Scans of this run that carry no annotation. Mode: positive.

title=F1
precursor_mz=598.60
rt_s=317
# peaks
1. 102.07:425
2. 133.09:625
3. 146.11:432
4. 153.10:412
5. 159.75:412
6. 246.14:677
7. 468.24:432
8. 565.34:425
9. 571.52:445
10. 598.59:999
//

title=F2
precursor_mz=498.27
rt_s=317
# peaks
1. 109.07:413
2. 113.06:441
3. 126.03:999
4. 140.47:469
5. 146.09:400
6. 161.12:544
7. 175.11:427
8. 212.93:400
9. 241.06:627
10. 395.20:717
//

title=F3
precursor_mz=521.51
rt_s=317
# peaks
1. 119.04:400
2. 148.00:999
3. 160.04:400
4. 168.11:386
5. 185.60:480
6. 221.07:440
7. 329.48:386
8. 395.97:386
9. 509.03:433
10. 521.30:573
//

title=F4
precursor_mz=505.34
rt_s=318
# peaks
1. 121.06:110
2. 131.73:116
3. 141.73:112
4. 146.05:109
5. 174.58:131
6. 177.12:161
7. 207.05:131
8. 315.44:112
9. 365.96:110
10. 505.33:999
//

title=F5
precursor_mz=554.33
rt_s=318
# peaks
1. 73.05:572
2. 133.09:999
3. 150.97:545
4. 151.09:790
5. 166.09:581
6. 177.04:545
7. 223.47:654
8. 235.13:636
9. 284.66:536
10. 554.58:572
//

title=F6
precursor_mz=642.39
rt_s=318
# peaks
1. 102.07:596
2. 124.08:999
3. 133.09:520
4. 180.10:450
5. 183.45:391
6. 222.78:427
7. 433.23:421
8. 544.08:444
9. 605.37:397
10. 624.14:421
//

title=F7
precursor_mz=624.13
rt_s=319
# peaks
1. 109.08:764
2. 129.08:523
3. 158.10:738
4. 173.10:677
5. 177.04:577
6. 364.20:577
7. 566.08:463
8. 574.54:530
9. 623.86:979
10. 624.12:999
//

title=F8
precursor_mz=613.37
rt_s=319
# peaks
1. 129.09:522
2. 133.08:896
3. 151.08:999
4. 155.08:496
5. 166.09:477
6. 177.11:625
7. 199.10:464
8. 291.11:490
9. 343.54:458
10. 613.11:612
//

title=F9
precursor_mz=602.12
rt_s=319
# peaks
1. 102.07:781
2. 129.09:493
3. 133.09:538
4. 151.08:621
5. 155.08:493
6. 202.11:493
7. 389.22:608
8. 601.85:461
9. 602.11:653
10. 602.36:999
//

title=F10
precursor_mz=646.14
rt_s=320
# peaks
1. 102.07:650
2. 177.11:510
3. 500.63:468
4. 520.49:468
5. 609.74:475
6. 624.85:482
7. 643.13:489
8. 644.38:461
9. 646.12:699
10. 646.37:999
//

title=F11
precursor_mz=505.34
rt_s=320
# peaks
1. 45.72:294
2. 131.06:271
3. 145.01:252
4. 261.10:321
5. 277.09:302
6. 369.16:263
7. 369.21:271
8. 418.56:275
9. 451.25:329
10. 505.33:999
//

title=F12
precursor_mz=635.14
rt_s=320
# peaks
1. 129.09:483
2. 133.08:670
3. 177.11:664
4. 189.06:464
5. 617.19:496
6. 633.38:535
7. 634.85:445
8. 634.88:670
9. 635.12:754
10. 635.38:999
//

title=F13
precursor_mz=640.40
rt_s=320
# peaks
1. 133.09:999
2. 144.08:686
3. 144.54:415
4. 149.08:421
5. 177.11:530
6. 365.19:397
7. 603.39:391
8. 618.37:415
9. 624.10:439
10. 626.95:439
//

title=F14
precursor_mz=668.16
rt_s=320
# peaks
1. 124.59:344
2. 144.58:372
3. 299.15:344
4. 618.57:384
5. 635.12:350
6. 665.60:451
7. 667.90:502
8. 668.07:401
9. 668.13:999
10. 668.39:536
//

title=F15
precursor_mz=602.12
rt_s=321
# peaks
1. 122.08:343
2. 124.08:999
3. 159.03:540
4. 189.04:504
5. 197.12:550
6. 209.62:383
7. 233.06:434
8. 265.10:449
9. 601.85:383
10. 602.35:580
//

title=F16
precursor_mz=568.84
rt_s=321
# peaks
1. 102.07:999
2. 133.09:777
3. 154.08:418
4. 168.44:424
5. 177.12:823
6. 189.04:614
7. 243.13:536
8. 291.11:542
9. 444.24:424
10. 569.08:685
//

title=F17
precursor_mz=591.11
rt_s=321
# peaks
1. 124.09:731
2. 133.08:960
3. 217.13:490
4. 315.17:509
5. 439.25:490
6. 520.53:457
7. 536.29:444
8. 563.82:438
9. 589.58:444
10. 591.10:999
//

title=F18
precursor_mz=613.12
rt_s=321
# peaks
1. 102.07:522
2. 124.08:447
3. 124.58:361
4. 133.08:391
5. 177.10:402
6. 375.20:462
7. 464.76:598
8. 612.85:999
9. 613.11:492
10. 613.35:497
//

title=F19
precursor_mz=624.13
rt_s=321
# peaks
1. 124.58:539
2. 133.08:999
3. 158.09:866
4. 518.32:546
5. 581.35:570
6. 590.88:562
7. 605.67:562
8. 623.87:765
9. 624.11:835
10. 624.35:656
//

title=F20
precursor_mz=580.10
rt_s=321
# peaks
1. 123.06:500
2. 133.08:999
3. 144.06:659
4. 178.11:608
5. 320.18:640
6. 375.20:538
7. 538.25:544
8. 578.32:615
9. 579.84:698
10. 580.09:596
//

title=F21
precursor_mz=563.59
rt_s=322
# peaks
1. 102.07:399
2. 109.10:583
3. 132.07:458
4. 133.09:999
5. 144.08:606
6. 160.07:387
7. 163.03:488
8. 249.06:422
9. 434.44:399
10. 448.58:380
//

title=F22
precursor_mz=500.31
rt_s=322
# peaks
1. 126.02:999
2. 135.12:390
3. 147.11:237
4. 157.10:404
5. 162.13:273
6. 177.16:289
7. 208.06:355
8. 298.26:369
9. 339.28:431
10. 464.28:423
//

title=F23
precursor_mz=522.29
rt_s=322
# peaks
1. 148.00:999
2. 247.09:254
3. 287.14:228
4. 361.25:241
5. 384.21:247
6. 397.27:244
7. 486.26:761
8. 487.27:295
9. 495.63:228
10. 504.27:434
//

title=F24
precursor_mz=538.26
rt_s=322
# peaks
1. 133.09:999
2. 137.08:306
3. 146.07:306
4. 166.08:297
5. 312.46:397
6. 432.26:310
7. 502.23:620
8. 520.24:630
9. 521.25:360
10. 538.25:931
//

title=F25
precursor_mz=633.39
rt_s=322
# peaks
1. 153.10:659
2. 202.12:734
3. 217.25:462
4. 261.13:612
5. 538.26:550
6. 583.32:510
7. 594.77:489
8. 595.34:999
9. 631.35:476
10. 633.70:564
//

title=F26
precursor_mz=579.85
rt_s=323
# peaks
1. 102.07:999
2. 131.09:902
3. 133.09:736
4. 161.12:762
5. 169.10:841
6. 251.11:639
7. 261.10:719
8. 538.26:833
9. 540.26:657
10. 579.83:701
//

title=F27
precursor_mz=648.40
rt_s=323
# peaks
1. 133.08:975
2. 146.10:646
3. 241.13:437
4. 460.06:515
5. 539.31:490
6. 559.32:616
7. 636.97:425
8. 648.06:999
9. 648.38:497
10. 648.74:431
//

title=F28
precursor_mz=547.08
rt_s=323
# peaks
1. 124.08:487
2. 131.09:517
3. 165.42:334
4. 177.11:491
5. 189.04:408
6. 234.12:308
7. 247.11:421
8. 251.09:330
9. 501.26:343
10. 544.27:999
//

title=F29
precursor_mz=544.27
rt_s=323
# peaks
1. 102.07:203
2. 124.08:325
3. 133.09:293
4. 177.11:209
5. 217.12:305
6. 254.62:235
7. 283.16:200
8. 350.88:209
9. 521.31:221
10. 544.26:999
//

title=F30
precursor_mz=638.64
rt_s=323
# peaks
1. 101.06:590
2. 102.07:689
3. 123.07:409
4. 133.08:742
5. 153.10:614
6. 224.14:438
7. 475.26:526
8. 612.73:438
9. 638.39:742
10. 638.62:999
//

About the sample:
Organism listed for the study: Actinomyces
Mass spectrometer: maXis
Project: ICBG Stuffs Upload
